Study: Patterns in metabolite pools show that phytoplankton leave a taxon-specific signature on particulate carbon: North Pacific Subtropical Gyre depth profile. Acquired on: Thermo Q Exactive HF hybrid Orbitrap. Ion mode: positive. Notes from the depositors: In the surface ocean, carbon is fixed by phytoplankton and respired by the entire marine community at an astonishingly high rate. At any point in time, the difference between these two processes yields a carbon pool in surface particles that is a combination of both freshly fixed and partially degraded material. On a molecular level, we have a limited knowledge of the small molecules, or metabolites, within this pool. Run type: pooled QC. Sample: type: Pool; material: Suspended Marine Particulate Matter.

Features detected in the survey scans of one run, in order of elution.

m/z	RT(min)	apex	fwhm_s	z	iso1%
341.266	10.57	2.3e4	4	-	-
380.337	10.58	3.3e4	3	-	-
216.096	10.58	3.3e4	8	-	-
141.984	10.58	2.6e4	2	-	-
123.046	10.59	2.2e4	2	-	-
363.311	10.59	2.0e4	3	-	-
91.030	10.60	7.7e4	6	-	-
111.021	10.60	1.9e5	9	-	-
299.306	10.60	2.7e4	3	-	-
321.243	10.61	1.7e5	3	1	22
388.244	10.62	2.1e4	3	-	-
259.165	10.62	2.9e4	3	-	-
433.302	10.62	2.5e4	3	-	-
410.227	10.62	2.1e4	3	-	-
239.201	10.62	1.9e4	4	-	-
216.096	10.63	3.6e4	7	-	-
388.212	10.66	1.2e5	6	1	23
326.194	10.66	2.6e4	6	-	-
365.136	10.67	2.9e5	7	1	22
343.154	10.67	1.5e5	6	1	21
360.181	10.67	5.2e4	5	1	22
348.162	10.67	4.7e4	7	-	-
301.141	10.67	3.1e4	6	-	-
285.167	10.67	2.9e4	6	-	-
131.035	10.67	1.8e4	4	-	-
105.034	10.67	6.2e4	7	-	-
136.062	10.69	3.1e5	2	1	5
279.159	10.69	2.9e5	5	1	15
95.050	10.69	1.7e5	2	-	-
190.050	10.69	1.1e5	3	-	-
127.039	10.69	9.8e4	2	-	-
141.047	10.69	9.1e4	2	1	8
430.889	10.69	6.2e4	3	-	-
224.012	10.69	5.2e4	101	-	-
432.886	10.69	4.5e4	3	-	-
277.180	10.69	4.3e4	3	-	-
96.045	10.69	3.2e4	2	-	-
183.989	10.69	3.1e4	33	-	-
110.060	10.69	2.8e4	2	-	-
428.892	10.69	2.8e4	3	-	-
164.921	10.69	2.4e4	3	-	-
434.883	10.69	2.0e4	3	-	-
98.061	10.69	1.7e4	3	-	-
123.046	10.70	2.0e4	4	-	-
730.496	10.70	4.2e4	4	1	40
205.086	10.71	2.4e4	6	-	-
111.021	10.72	1.8e5	7	-	-
325.293	10.74	3.1e4	3	-	-
380.337	10.74	1.9e4	3	-	-
341.266	10.75	7.1e4	3	1	20
319.285	10.75	6.1e4	3	1	23
336.311	10.75	4.6e4	3	1	21
475.298	10.75	5.5e4	3	1	28
209.190	10.75	2.9e4	7	-	-
131.035	10.75	2.3e4	9	-	-
123.046	10.75	2.3e4	11	-	-
299.201	10.75	1.8e4	3	-	-
214.064	10.76	1.8e4	22	-	-
275.258	10.77	4.9e4	3	1	24
216.095	10.77	3.7e4	5	-	-
281.266	10.77	3.5e4	3	-	-
297.240	10.77	2.8e4	3	-	-
111.021	10.78	2.0e5	4	-	-
214.115	10.79	1.8e4	44	-	-
140.011	10.80	3.0e4	426	-	-
141.047	10.81	4.0e4	2	-	-
216.096	10.81	3.7e4	5	-	-
194.022	10.82	2.9e4	317	-	-
111.021	10.82	1.9e5	2	-	-
91.030	10.82	8.6e4	6	-	-
183.988	10.82	1.8e4	4	-	-
238.199	10.84	3.1e4	4	-	-
99.014	10.85	2.3e4	9	-	-
223.064	10.86	1.9e4	7	-	-
389.112	10.87	2.4e4	3	-	-
297.083	10.87	1.8e4	3	-	-
91.030	10.88	8.6e4	3	-	-
131.035	10.88	2.2e4	9	-	-
123.049	10.90	1.4e5	142	-	-
256.264	10.91	3.9e4	3	-	-
232.170	10.91	1.7e4	3	-	-
526.432	10.92	3.0e4	4	1	32
141.984	10.92	3.0e4	25	-	-
111.021	10.92	1.9e5	9	-	-
91.030	10.92	8.1e4	12	-	-
482.406	10.94	7.3e4	4	1	30
219.174	10.94	5.1e4	6	1	17
216.096	10.94	3.5e4	3	-	-
283.263	10.94	2.8e4	6	-	-
343.097	10.94	2.5e4	3	-	-
91.055	10.95	3.2e5	3	1	8
319.152	10.95	2.1e5	3	1	19
358.202	10.95	2.1e5	3	1	22
335.126	10.95	2.0e5	3	1	21
205.086	10.95	1.5e5	3	1	11
190.050	10.95	1.2e5	3	1	9
121.029	10.95	3.1e4	3	-	-
360.178	10.95	1.9e4	3	-	-
111.021	10.95	1.9e5	5	-	-
438.379	10.95	1.5e5	4	1	25
443.335	10.95	8.4e4	4	1	23
239.149	10.95	2.1e4	5	-	-
421.353	10.96	3.6e4	3	1	33
143.061	10.96	3.2e4	245	-	-
297.243	10.97	3.3e4	7	-	-
377.326	10.98	9.6e4	3	1	24
223.206	10.98	2.0e4	6	-	-
279.232	10.98	2.0e4	6	-	-
394.353	10.99	2.0e5	3	1	20
399.308	10.99	9.8e4	3	1	25
422.384	10.99	4.2e4	3	1	23
788.537	10.99	3.9e4	5	1	48
216.096	10.99	3.2e4	3	-	-
378.358	10.99	2.2e4	4	-	-
355.282	10.99	1.3e5	4	1	18
350.327	10.99	7.7e4	4	1	21
339.308	10.99	7.3e4	4	1	18
333.300	10.99	3.2e4	5	1	22
269.190	10.99	2.0e4	3	-	-
151.097	11.00	3.9e4	5	-	-
329.211	11.00	1.8e4	3	-	-
99.014	11.00	1.7e4	2	-	-
519.220	11.01	4.8e4	5	1	28
216.096	11.04	3.5e4	4	-	-
99.014	11.04	2.0e4	3	-	-
105.045	11.04	6.1e4	150	-	-
141.984	11.08	2.4e4	5	-	-
91.030	11.10	8.0e4	2	-	-
123.046	11.11	2.2e4	5	-	-
99.014	11.12	1.9e4	10	-	-
222.113	11.12	1.7e4	439	-	-
688.625	11.12	3.3e4	5	1	51
111.021	11.13	1.8e5	7	-	-
131.035	11.13	2.2e4	2	-	-
141.984	11.14	2.5e4	3	-	-
91.030	11.14	8.5e4	4	1	9
131.035	11.15	2.2e4	5	-	-
141.047	11.18	1.9e5	1	1	7
110.060	11.18	1.4e5	2	-	-
96.045	11.18	9.9e4	2	-	-
113.060	11.18	8.4e4	2	-	-
130.086	11.18	6.4e4	2	-	-
113.024	11.18	5.2e4	2	-	-
112.076	11.18	5.0e4	2	-	-
102.055	11.18	4.4e4	2	-	-
164.921	11.18	2.5e4	2	-	-
128.071	11.18	2.3e4	2	-	-
125.060	11.18	2.0e4	2	-	-
122.060	11.18	1.7e4	2	-	-
99.045	11.18	1.7e4	2	-	-
216.096	11.19	3.3e4	10	-	-
253.216	11.19	1.8e4	8	-	-
123.046	11.19	2.2e4	7	-	-
111.021	11.20	1.9e5	7	-	-
108.023	11.20	2.1e4	233	-	-
299.258	11.21	6.0e4	7	-	-
340.285	11.23	2.0e4	4	-	-
846.579	11.25	3.4e4	5	1	43
540.448	11.26	2.4e4	4	1	32
301.216	11.27	2.8e4	3	-	-
91.030	11.27	8.3e4	5	-	-
99.014	11.27	1.8e4	31	-	-
111.021	11.28	1.8e5	5	-	-
496.421	11.28	7.1e4	4	1	30
131.035	11.29	2.4e4	9	-	-
123.046	11.29	2.1e4	5	-	-
306.291	11.30	2.4e4	4	-	-
435.369	11.31	3.8e4	5	1	32
239.149	11.31	1.8e4	6	-	-
452.395	11.32	1.6e5	4	1	27
457.350	11.32	9.2e4	4	1	28
111.021	11.33	1.7e5	6	-	-
413.324	11.35	9.7e4	4	1	25
195.123	11.35	4.4e4	5	-	-
216.095	11.35	3.0e4	10	-	-
123.046	11.35	2.3e4	4	-	-
397.350	11.35	1.9e4	3	-	-
408.369	11.35	1.8e5	4	1	23
391.342	11.35	8.3e4	4	1	24
436.400	11.35	2.8e4	4	1	24
91.030	11.37	8.5e4	4	-	-
353.324	11.37	3.6e4	4	1	22
369.298	11.38	5.7e4	4	1	24
364.342	11.38	4.0e4	4	1	23
270.316	11.40	2.1e4	5	-	-
402.358	11.41	2.8e4	4	1	30
327.337	11.41	1.8e4	4	-	-
403.233	11.41	3.5e4	3	-	-
642.479	11.42	3.0e4	5	1	31
141.984	11.42	2.6e4	79	-	-
111.021	11.43	1.7e5	6	-	-
171.960	11.43	2.7e4	420	-	-
123.046	11.43	2.3e4	3	-	-
598.453	11.45	3.1e4	9	1	35
131.035	11.46	2.3e4	7	-	-
214.986	11.46	1.9e4	237	-	-
127.039	11.47	4.9e4	2	-	-
141.047	11.47	3.7e4	2	-	-
183.989	11.47	2.4e4	86	-	-
130.522	11.48	2.6e4	298	-	-
554.427	11.50	3.9e4	9	1	28
216.096	11.50	3.6e4	11	-	-
123.046	11.50	1.9e4	4	-	-
282.279	11.51	2.6e4	4	-	-
216.096	11.52	3.4e4	11	-	-
131.035	11.52	2.4e4	2	-	-
111.021	11.54	1.8e5	4	-	-
510.401	11.55	3.5e4	11	1	30
212.986	11.57	3.2e4	334	-	-
466.375	11.59	3.7e4	11	1	26
422.225	11.59	1.8e4	3	-	-
471.330	11.60	1.7e4	10	-	-
216.096	11.61	3.1e4	10	-	-
111.021	11.61	1.7e5	3	-	-
336.326	11.61	2.9e4	3	1	29
91.030	11.66	9.3e4	15	-	-
422.348	11.67	3.7e4	10	1	25
427.304	11.67	2.4e4	10	-	-
131.035	11.69	2.2e4	5	-	-
256.264	11.70	1.9e5	3	1	16
91.030	11.70	8.8e4	4	-	-
111.021	11.70	1.8e5	3	-	-
284.295	11.70	5.4e4	3	1	14
317.314	11.70	4.3e4	4	1	17
378.322	11.73	2.3e4	11	-	-
111.021	11.74	1.6e5	5	-	-
123.046	11.74	1.8e4	7	-	-
383.277	11.75	2.7e4	13	-	-
131.035	11.75	2.2e4	5	-	-
251.047	11.76	2.4e4	3	-	-
312.677	11.77	3.4e4	340	-	-
284.331	11.78	5.3e4	4	1	23
481.235	11.78	3.6e4	5	1	23
476.280	11.79	1.1e5	6	1	20
441.243	11.79	8.9e4	6	1	19
504.311	11.79	4.6e4	6	1	29
459.253	11.79	2.2e4	6	-	-
463.131	11.80	2.8e4	2	-	-
445.121	11.80	2.3e4	3	-	-
223.064	11.80	1.8e4	4	-	-
123.046	11.81	1.9e4	4	-	-
216.095	11.81	2.6e4	9	-	-
156.991	11.83	6.3e4	58	-	-
111.021	11.87	1.7e5	9	-	-
519.370	11.89	3.7e4	5	2	54
111.021	11.90	1.5e5	3	-	-
216.096	11.90	2.7e4	10	-	-
448.364	11.90	1.8e4	3	-	-
425.288	11.90	2.4e5	3	1	23
420.332	11.90	1.3e5	3	1	21
171.138	11.90	1.2e5	3	1	8
403.306	11.90	5.6e4	3	1	23
408.313	11.90	3.8e4	3	-	-
91.030	11.91	9.1e4	21	-	-
340.321	11.91	2.2e4	3	-	-
282.279	11.93	1.9e4	4	-	-
131.035	11.94	2.3e4	3	-	-
111.021	11.97	1.6e5	1	-	-
270.316	11.97	5.5e4	4	1	21
131.035	11.99	1.9e4	2	-	-
111.021	12.00	1.6e5	3	-	-
216.096	12.00	2.8e4	7	-	-
216.096	12.06	3.3e4	6	-	-
130.035	12.06	2.4e4	195	-	-
539.877	12.06	1.8e4	5	2	59
548.391	12.07	6.0e4	5	2	56
593.367	12.11	5.5e4	5	1	42
609.340	12.11	3.0e4	4	1	36
604.385	12.12	3.0e4	5	1	37
310.311	12.16	4.1e4	3	1	14
356.316	12.16	2.0e4	4	-	-
430.389	12.18	4.6e4	3	1	25
111.021	12.21	1.7e5	18	-	-
577.412	12.24	6.0e4	5	2	55
568.898	12.24	2.3e4	5	2	65
579.889	12.25	1.9e4	5	2	66
130.534	12.26	2.1e5	371	-	-
131.035	12.27	2.6e4	12	-	-
271.275	12.28	2.9e5	3	1	17
123.046	12.28	1.7e4	6	-	-
216.096	12.31	2.7e4	8	-	-
111.021	12.34	1.5e5	9	-	-
284.295	12.38	9.5e4	4	1	19
589.406	12.40	1.8e4	5	2	71
606.433	12.41	6.6e4	5	2	71
597.919	12.41	2.7e4	4	2	63
608.910	12.42	2.3e4	5	2	61
131.035	12.42	2.1e4	3	-	-
141.984	12.48	2.4e4	159	-	-
282.222	12.48	2.1e4	4	-	-
111.021	12.50	1.6e5	5	-	-
131.035	12.54	2.3e4	8	-	-
637.931	12.54	2.0e4	5	2	103
635.454	12.55	7.8e4	5	2	60
554.177	12.55	4.8e4	3	1	36
216.096	12.55	3.7e4	20	-	-
626.940	12.55	3.4e4	5	2	55
371.102	12.55	3.2e4	3	-	-
310.311	12.55	2.3e4	3	-	-
618.427	12.56	2.0e4	5	2	74
216.096	12.60	3.3e4	16	-	-
655.961	12.69	3.0e4	5	2	72
666.952	12.69	2.4e4	4	2	74
647.448	12.69	2.3e4	5	2	61
664.475	12.70	6.7e4	5	2	66
131.035	12.71	2.2e4	6	-	-
674.464	12.71	2.2e4	3	1	46
612.451	12.72	1.7e4	4	2	66
228.196	12.73	2.7e4	4	-	-
338.342	12.74	2.1e5	4	1	26
384.348	12.74	1.7e5	3	1	25
429.406	12.74	2.3e4	3	1	26
390.356	12.74	2.0e4	3	1	25
406.330	12.74	1.9e4	3	1	42
111.021	12.78	1.3e5	2	-	-
111.021	12.81	1.5e5	7	-	-
695.973	12.82	2.2e4	4	2	88
693.495	12.82	8.0e4	5	2	68
684.982	12.82	3.1e4	5	2	76
676.469	12.82	2.3e4	5	2	70
131.035	12.82	1.9e4	3	-	-
156.991	12.83	5.4e4	20	-	-
216.096	12.85	3.0e4	11	-	-
641.472	12.85	1.9e4	3	2	77
724.994	12.94	2.5e4	5	2	81
714.003	12.95	3.1e4	5	2	85
705.490	12.95	2.0e4	4	2	96
393.298	12.95	1.8e4	3	-	-
111.021	12.96	1.5e5	10	-	-
371.316	12.96	7.2e4	3	1	25
722.516	12.96	6.5e4	5	2	83
377.324	12.96	2.0e4	3	-	-
131.035	13.01	2.1e4	2	-	-
735.012	13.04	1.8e4	5	-	-
131.035	13.05	2.1e4	5	-	-
751.537	13.06	5.4e4	5	2	89
743.024	13.06	2.8e4	5	2	94
754.015	13.06	2.0e4	5	2	88
734.511	13.07	2.1e4	5	1	33
213.983	13.11	2.7e5	399	-	-
100.076	13.11	2.6e5	23	-	-
198.185	13.11	1.6e5	12	1	11
187.127	13.11	1.4e5	13	1	8
188.062	13.11	1.3e5	12	-	-
185.115	13.11	1.2e5	15	1	8
107.071	13.11	7.1e4	15	-	-
186.185	13.11	7.1e4	15	1	11
216.096	13.11	6.1e4	14	1	9
215.087	13.11	4.7e4	17	-	-
113.060	13.11	3.7e4	11	-	-
182.027	13.11	3.6e4	21	-	-
278.027	13.11	3.5e4	11	-	-
309.131	13.11	3.2e4	7	1	18
164.136	13.11	3.0e4	15	-	-
158.097	13.11	2.7e4	6	-	-
179.064	13.11	2.1e4	12	-	-
699.513	13.11	2.1e4	5	2	61
319.054	13.11	2.0e4	10	-	-
213.284	13.11	1.7e4	5	-	-
111.021	13.11	1.7e5	3	-	-
199.181	13.11	1.6e5	15	1	12
169.141	13.11	1.4e5	20	-	-
100.113	13.11	1.3e5	638	1	8
228.232	13.11	8.1e4	11	1	15
216.094	13.11	4.6e4	11	1	12
160.023	13.11	4.3e4	19	-	-
199.054	13.11	3.2e4	10	-	-
293.157	13.11	3.0e4	10	-	-
142.996	13.11	2.7e4	17	-	-
144.138	13.11	2.3e4	15	-	-
92.038	13.12	1.7e5	439	-	-
215.980	13.12	8.4e4	387	-	-
180.073	13.12	3.5e4	14	2	18
413.266	13.13	3.4e4	3	1	22
436.343	13.13	2.9e4	4	1	32
438.319	13.13	2.8e4	3	1	25
393.291	13.13	2.3e4	13	-	-
211.988	13.13	1.9e4	280	-	-
156.991	13.15	5.1e4	7	-	-
195.121	13.15	4.0e4	435	-	-
780.558	13.16	6.1e4	5	1	50
628.195	13.17	5.7e4	3	1	50
772.045	13.17	3.3e4	4	2	78
783.036	13.17	2.9e4	5	2	75
763.532	13.18	2.0e4	5	2	102
781.060	13.18	5.3e4	4	2	58
131.035	13.18	2.2e4	5	-	-
111.021	13.20	1.5e5	4	-	-
124.041	13.21	2.6e4	13	-	-
214.115	13.21	2.3e4	19	-	-
214.064	13.23	1.8e4	20	-	-
111.021	13.28	1.6e5	3	-	-
131.035	13.28	2.1e4	3	-	-
809.579	13.29	6.0e4	4	2	83
801.066	13.29	2.7e4	4	2	91
812.057	13.29	2.3e4	4	2	96
792.553	13.29	1.7e4	4	2	105
124.041	13.29	2.3e4	8	-	-
111.522	13.31	1.8e4	32	-	-
91.030	13.32	1.1e5	305	-	-
